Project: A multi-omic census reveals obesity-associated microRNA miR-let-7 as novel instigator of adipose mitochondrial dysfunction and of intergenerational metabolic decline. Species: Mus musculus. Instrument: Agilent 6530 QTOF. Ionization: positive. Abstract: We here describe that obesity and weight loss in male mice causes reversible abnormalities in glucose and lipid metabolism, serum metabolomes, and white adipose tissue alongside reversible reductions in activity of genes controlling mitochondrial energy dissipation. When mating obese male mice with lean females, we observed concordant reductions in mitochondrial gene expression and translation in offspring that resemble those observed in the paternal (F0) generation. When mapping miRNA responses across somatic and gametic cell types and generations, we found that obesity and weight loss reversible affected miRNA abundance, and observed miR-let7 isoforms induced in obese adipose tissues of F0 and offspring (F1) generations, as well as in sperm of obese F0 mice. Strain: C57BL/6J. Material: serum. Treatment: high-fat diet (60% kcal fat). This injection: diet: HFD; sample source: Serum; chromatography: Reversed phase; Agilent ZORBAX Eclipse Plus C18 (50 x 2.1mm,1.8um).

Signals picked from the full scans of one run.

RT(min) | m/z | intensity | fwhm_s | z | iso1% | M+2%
0.87 | 64.016 | 4.6e4 | 2 | - | - | -
0.87 | 300.896 | 1.8e4 | 2 | - | - | -
0.87 | 368.883 | 1.4e4 | 2 | - | - | -
0.88 | 90.977 | 5.1e4 | 2 | - | - | -
0.88 | 436.870 | 1.4e4 | 2 | - | - | -
0.88 | 640.831 | 9.4e3 | 2 | - | - | -
0.88 | 327.051 | 6.7e3 | 2 | 1 | 14 | -
0.88 | 226.952 | 1.3e5 | 2 | - | - | -
0.88 | 362.926 | 2.6e4 | 2 | - | - | -
0.88 | 430.914 | 2.3e4 | 2 | - | - | -
0.88 | 498.902 | 1.5e4 | 2 | - | - | -
0.88 | 294.938 | 1.3e4 | 2 | - | - | -
0.88 | 566.888 | 1.2e4 | 2 | - | - | -
0.88 | 634.875 | 1.0e4 | 1 | - | - | -
0.88 | 702.862 | 9.6e3 | 2 | - | - | -
0.88 | 838.840 | 6.6e3 | 1 | - | - | -
0.89 | 191.077 | 1.6e4 | 3 | - | - | -
0.89 | 216.923 | 3.7e4 | 2 | 1 | 3 | 30
0.89 | 352.898 | 9.1e3 | 1 | - | - | -
0.89 | 420.885 | 6.8e3 | 1 | - | - | -
0.90 | 80.948 | 1.6e4 | 12 | - | - | -
0.90 | 206.894 | 8.2e3 | 3 | - | - | -
0.90 | 208.891 | 5.2e3 | 3 | - | - | -
0.90 | 82.945 | 5.1e3 | 13 | - | - | -
0.91 | 219.084 | 4.9e3 | 2 | 1 | 12 | -
0.93 | 280.092 | 1.9e4 | 2 | 1 | 9 | -
0.93 | 296.066 | 8.9e3 | 2 | 1 | 11 | -
0.93 | 197.101 | 7.3e3 | 3 | - | - | -
0.94 | 113.021 | 5.2e3 | 5 | - | - | -
0.94 | 128.068 | 2.0e4 | 1 | - | - | -
0.94 | 191.041 | 6.1e3 | 4 | - | - | -
0.94 | 96.922 | 4.8e3 | 13 | - | - | -
0.95 | 104.107 | 2.3e5 | 2 | 1 | 6 | -
0.95 | 106.086 | 5.7e4 | 2 | 1 | 5 | -
0.95 | 219.027 | 3.5e4 | 3 | - | - | -
0.95 | 175.119 | 2.7e4 | 2 | - | - | -
0.95 | 169.058 | 2.3e4 | 2 | - | - | -
0.95 | 185.034 | 6.4e3 | 1 | - | - | -
0.95 | 256.820 | 4.6e3 | 9 | - | - | -
0.95 | 198.862 | 4.4e3 | 9 | - | - | -
0.95 | 203.053 | 3.0e5 | 3 | 1 | 7 | 2
0.95 | 383.116 | 7.6e4 | 3 | 1 | 15 | 4
0.95 | 147.077 | 5.1e4 | 2 | - | - | -
0.95 | 130.050 | 1.3e4 | 2 | - | - | -
0.95 | 318.970 | 7.7e3 | 8 | 1 | 10 | 61
0.95 | 261.013 | 7.3e3 | 3 | - | - | -
0.95 | 148.004 | 4.8e3 | 4 | - | - | -
0.95 | 169.986 | 4.5e3 | 6 | - | - | -
0.96 | 120.066 | 1.2e4 | 3 | - | - | -
0.96 | 198.086 | 6.9e3 | 3 | - | - | -
0.96 | 176.106 | 6.5e3 | 2 | - | - | -
0.96 | 320.130 | 5.4e3 | 3 | - | - | -
0.96 | 145.050 | 4.5e3 | 4 | - | - | -
0.96 | 140.068 | 6.5e4 | 4 | 1 | 7 | -
0.96 | 221.186 | 4.6e3 | 3 | 1 | 21 | -
0.97 | 162.113 | 1.9e5 | 4 | 1 | 9 | -
0.97 | 223.093 | 8.6e3 | 3 | - | - | -
0.97 | 279.191 | 8.0e3 | 3 | 1 | 15 | -
0.97 | 241.104 | 5.7e3 | 3 | - | - | -
0.97 | 193.155 | 4.5e3 | 2 | - | - | -
0.98 | 61.040 | 1.4e5 | 3 | 1 | 2 | -
0.98 | 118.086 | 6.7e4 | 9 | 1 | 6 | -
0.99 | 121.064 | 4.6e4 | 2 | - | - | -
0.99 | 257.147 | 1.6e4 | 3 | 1 | 13 | -
0.99 | 184.094 | 1.5e4 | 3 | 1 | 12 | -
0.99 | 114.066 | 8.5e3 | 3 | - | - | -
0.99 | 427.095 | 5.0e3 | 3 | 1 | 16 | -
0.99 | 203.148 | 2.3e4 | 3 | 1 | 9 | -
0.99 | 164.093 | 1.2e4 | 3 | - | - | -
0.99 | 281.171 | 8.2e3 | 3 | 1 | 14 | -
1.00 | 154.058 | 3.3e4 | 2 | 1 | 6 | -
1.00 | 170.032 | 1.3e4 | 3 | - | - | -
1.00 | 156.043 | 1.3e4 | 6 | - | - | -
1.00 | 271.138 | 1.1e4 | 2 | 1 | 13 | -
1.00 | 136.049 | 1.0e4 | 3 | - | - | -
1.00 | 132.077 | 2.8e5 | 3 | 1 | 5 | 1
1.01 | 249.156 | 5.8e4 | 3 | 1 | 11 | 2
1.01 | 70.066 | 1.0e4 | 3 | 1 | 9 | -
1.01 | 263.147 | 7.9e3 | 3 | - | - | -
1.01 | 138.052 | 7.1e3 | 3 | - | - | -
1.01 | 116.071 | 2.3e5 | 3 | 1 | 6 | -
1.01 | 146.117 | 4.1e4 | 3 | - | - | -
1.01 | 147.112 | 7.0e3 | 3 | - | - | -
1.02 | 257.074 | 7.0e3 | 3 | - | - | -
1.04 | 187.058 | 4.8e3 | 3 | - | - | -
1.04 | 366.222 | 6.3e3 | 2 | - | - | -
1.05 | 265.139 | 5.8e3 | 3 | 1 | 18 | -
1.05 | 144.065 | 5.4e3 | 3 | - | - | -
1.06 | 180.122 | 5.9e3 | 2 | - | - | -
1.06 | 147.109 | 5.5e3 | 14 | - | - | -
1.06 | 176.163 | 4.5e3 | 3 | - | - | -
1.06 | 164.925 | 5.1e3 | 10 | - | - | -
1.07 | 231.047 | 5.6e3 | 2 | - | - | -
1.09 | 449.993 | 5.8e3 | 3 | 1 | 15 | -
1.10 | 348.070 | 3.9e4 | 4 | 1 | 14 | 3
1.10 | 370.052 | 2.8e4 | 3 | 1 | 13 | 4
1.10 | 64.016 | 2.6e4 | 20 | - | - | -
1.10 | 392.034 | 1.7e4 | 3 | 1 | 11 | -
1.12 | 266.075 | 1.4e4 | 3 | 1 | 14 | -
1.12 | 112.051 | 1.1e4 | 2 | - | - | -
1.13 | 244.093 | 1.3e4 | 2 | - | - | -
1.13 | 136.060 | 6.2e3 | 3 | - | - | -
1.13 | 203.139 | 5.8e3 | 2 | - | - | -
1.13 | 487.177 | 5.3e3 | 2 | 1 | 29 | -
1.16 | 178.993 | 1.6e4 | 3 | 1 | 7 | -
1.16 | 200.975 | 5.5e3 | 3 | - | - | -
1.16 | 132.987 | 1.3e4 | 3 | 1 | 4 | -
1.16 | 386.047 | 6.9e3 | 3 | 1 | 17 | -
1.17 | 160.133 | 3.4e5 | 2 | 1 | 9 | -
1.17 | 364.065 | 8.4e3 | 4 | 1 | 16 | -
1.18 | 219.097 | 5.1e3 | 4 | 1 | 15 | -
1.18 | 383.116 | 4.6e3 | 5 | 1 | 19 | -
1.20 | 118.087 | 1.4e6 | 3 | 1 | 6 | 1
1.20 | 72.082 | 3.7e5 | 3 | 1 | 5 | -
1.20 | 171.074 | 1.3e4 | 4 | - | - | -
1.20 | 162.050 | 9.9e3 | 3 | 1 | 11 | -
1.21 | 149.092 | 9.6e3 | 4 | 1 | 10 | -
1.21 | 130.086 | 3.3e4 | 3 | 1 | 9 | -
1.21 | 140.068 | 7.8e3 | 6 | 1 | 9 | -
1.22 | 148.096 | 6.5e3 | 3 | - | - | -
1.23 | 190.994 | 8.5e3 | 5 | - | - | -
1.24 | 134.081 | 3.5e4 | 4 | 1 | 8 | -
1.25 | 156.063 | 7.8e4 | 4 | 1 | 7 | 1
1.25 | 133.061 | 1.9e4 | 4 | - | - | -
1.25 | 115.050 | 8.3e3 | 4 | - | - | -
1.25 | 155.043 | 2.9e4 | 4 | - | - | -
1.25 | 203.138 | 4.9e3 | 2 | - | - | -
1.26 | 280.139 | 3.4e4 | 4 | 1 | 15 | -
1.26 | 302.121 | 1.2e4 | 3 | 1 | 14 | -
1.26 | 262.129 | 9.4e3 | 4 | - | - | -
1.27 | 455.188 | 1.8e4 | 2 | 1 | 23 | 5
1.27 | 112.051 | 1.6e4 | 2 | - | - | -
1.27 | 228.098 | 7.2e3 | 2 | 1 | 17 | -
1.27 | 250.081 | 5.6e3 | 2 | 1 | 12 | -
1.27 | 211.069 | 7.2e3 | 5 | 1 | 10 | -
1.27 | 196.097 | 5.1e3 | 2 | 1 | 17 | -
1.27 | 139.050 | 4.8e3 | 2 | - | - | -
1.29 | 168.065 | 2.7e4 | 2 | 1 | 14 | -
1.29 | 150.055 | 1.3e4 | 2 | 1 | 12 | -
1.30 | 192.159 | 1.6e4 | 2 | 1 | 9 | -
1.32 | 226.105 | 7.6e3 | 2 | - | - | -
1.33 | 204.124 | 1.1e6 | 2 | 1 | 10 | 1
1.33 | 123.080 | 1.3e4 | 1 | - | - | -
1.33 | 213.000 | 7.4e3 | 2 | - | - | -
1.33 | 145.050 | 6.9e3 | 3 | - | - | -
1.33 | 403.012 | 6.8e3 | 3 | - | - | -
1.33 | 85.029 | 4.9e3 | 2 | - | - | -
1.33 | 169.036 | 1.3e5 | 2 | 1 | 8 | -
1.33 | 381.028 | 8.9e3 | 2 | - | - | -
1.33 | 191.018 | 6.8e3 | 2 | - | - | -
1.34 | 253.046 | 1.4e4 | 2 | 1 | 10 | -
1.34 | 308.034 | 1.5e4 | 2 | - | - | -
1.34 | 330.015 | 1.5e4 | 2 | - | - | -
1.34 | 275.027 | 4.9e3 | 2 | - | - | -
1.34 | 248.977 | 4.5e3 | 3 | 1 | 10 | -
1.35 | 123.057 | 3.5e4 | 1 | 1 | 7 | -
1.35 | 303.031 | 4.5e3 | 2 | - | - | -
1.36 | 182.043 | 7.9e3 | 2 | - | - | -
1.36 | 556.137 | 7.4e3 | 2 | 1 | 24 | 14
1.36 | 135.005 | 1.9e4 | 3 | - | - | -
1.36 | 278.573 | 7.9e3 | 2 | 2 | 27 | -
1.37 | 150.059 | 8.2e5 | 2 | 1 | 6 | 5
1.37 | 159.028 | 9.2e4 | 2 | - | - | -
1.37 | 133.032 | 8.4e4 | 2 | 1 | 6 | -
1.37 | 104.053 | 5.5e4 | 2 | 1 | 6 | 6
1.37 | 286.097 | 2.5e4 | 2 | 1 | 14 | 6
1.37 | 56.050 | 1.5e4 | 2 | 1 | 5 | -
1.37 | 113.021 | 1.0e4 | 3 | 1 | 7 | -
1.37 | 102.055 | 9.6e3 | 2 | - | - | -
1.37 | 205.029 | 9.4e3 | 3 | - | - | -
1.37 | 194.022 | 8.5e3 | 2 | - | - | -
1.37 | 104.105 | 7.4e3 | 4 | - | - | -
1.38 | 137.046 | 1.8e5 | 2 | 1 | 7 | -
1.38 | 295.066 | 4.3e4 | 2 | 1 | 13 | -
1.38 | 175.002 | 2.2e4 | 1 | - | - | -
1.38 | 91.039 | 5.0e3 | 3 | - | - | -
1.39 | 184.058 | 2.5e4 | 2 | - | - | -
1.39 | 162.075 | 1.4e4 | 2 | - | - | -
1.39 | 116.070 | 1.3e4 | 3 | - | - | -
1.39 | 162.107 | 8.4e3 | 2 | - | - | -
1.39 | 144.066 | 6.1e3 | 3 | - | - | -
1.39 | 132.076 | 1.6e4 | 4 | - | - | -
1.40 | 665.015 | 4.7e3 | 3 | - | - | -
1.41 | 215.017 | 3.5e5 | 2 | 1 | 7 | 2
1.41 | 229.155 | 1.1e5 | 2 | 1 | 12 | 2
1.41 | 210.061 | 2.0e4 | 2 | 1 | 9 | 4
1.41 | 230.990 | 1.9e4 | 3 | 1 | 9 | 10
1.41 | 409.020 | 1.8e4 | 3 | 1 | 13 | -
1.41 | 129.018 | 1.3e4 | 2 | - | - | -
1.41 | 438.980 | 1.2e4 | 2 | 1 | 17 | 16
1.41 | 193.034 | 7.6e3 | 2 | - | - | -
1.41 | 407.040 | 7.5e3 | 2 | - | - | -
1.41 | 643.032 | 6.2e3 | 3 | 1 | 25 | -
1.41 | 308.030 | 5.9e3 | 3 | - | - | -
1.41 | 312.111 | 3.7e4 | 2 | 1 | 14 | -
1.41 | 429.025 | 1.7e4 | 3 | 1 | 14 | -
1.41 | 224.149 | 1.5e4 | 2 | - | - | -
1.41 | 314.089 | 1.2e4 | 3 | 1 | 17 | -
1.41 | 287.981 | 7.3e3 | 4 | 1 | 14 | 11
1.41 | 451.006 | 6.0e3 | 4 | 1 | 18 | -
